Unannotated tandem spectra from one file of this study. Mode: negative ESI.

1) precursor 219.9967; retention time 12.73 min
152.0101 -> I=9
152.0049 -> I=5
149.9947 -> I=14
136.9636 -> I=9
136.9587 -> I=5
78.9557 -> I=100
72.0084 -> I=4
61.9821 -> I=5

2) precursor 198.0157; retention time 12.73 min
140.0066 -> I=15
78.9570 -> I=100

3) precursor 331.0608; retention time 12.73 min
204.9751 -> I=6
163.0102 -> I=12
154.0583 -> I=19
129.0188 -> I=29
127.0455 -> I=6
123.0512 -> I=15
119.0135 -> I=6
88.9858 -> I=9
85.0234 -> I=9
59.0120 -> I=100

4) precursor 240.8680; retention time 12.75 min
222.8605 -> I=100
162.8864 -> I=25

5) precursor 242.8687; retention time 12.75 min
224.8545 -> I=99
206.9398 -> I=3
164.8907 -> I=25
162.8934 -> I=7
115.0385 -> I=3
112.9861 -> I=7
61.9854 -> I=7
59.0109 -> I=100

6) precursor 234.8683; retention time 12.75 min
234.8709 -> I=4
216.8632 -> I=100
205.1197 -> I=4
198.8983 -> I=5
156.9397 -> I=24
156.8922 -> I=38
138.9312 -> I=4
121.0362 -> I=4
76.9675 -> I=4
61.9833 -> I=4
59.0109 -> I=4

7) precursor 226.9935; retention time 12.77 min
206.9179 -> I=4
183.0058 -> I=5
138.9742 -> I=4
111.0735 -> I=4
109.0131 -> I=4
99.0043 -> I=10
96.9670 -> I=25
83.0453 -> I=5
78.9545 -> I=100
68.9916 -> I=4
59.0109 -> I=66

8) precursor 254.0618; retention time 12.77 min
207.9831 -> I=20
190.9520 -> I=20
153.0222 -> I=24
146.9690 -> I=20
110.0396 -> I=24
102.0471 -> I=24
96.9685 -> I=20
85.0286 -> I=100
73.0288 -> I=20
61.9866 -> I=75
59.0142 -> I=24
59.0088 -> I=24
45.9904 -> I=20

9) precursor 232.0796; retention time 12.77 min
146.0431 -> I=11
128.0690 -> I=5
111.0040 -> I=8
110.0556 -> I=4
102.0539 -> I=100
85.0259 -> I=41
84.0442 -> I=7
61.9854 -> I=7

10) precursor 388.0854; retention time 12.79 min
325.9471 -> I=7
224.0669 -> I=36
180.0723 -> I=29
163.0067 -> I=43
129.0173 -> I=100
129.0109 -> I=22
125.0624 -> I=7
85.0260 -> I=22
71.0213 -> I=6
61.9866 -> I=14
59.0174 -> I=7
59.0120 -> I=22

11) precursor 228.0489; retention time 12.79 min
176.9344 -> I=43
59.0120 -> I=100

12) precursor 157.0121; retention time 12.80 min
139.8941 -> I=9
116.9504 -> I=3
76.9703 -> I=3
61.0219 -> I=6
59.0144 -> I=100
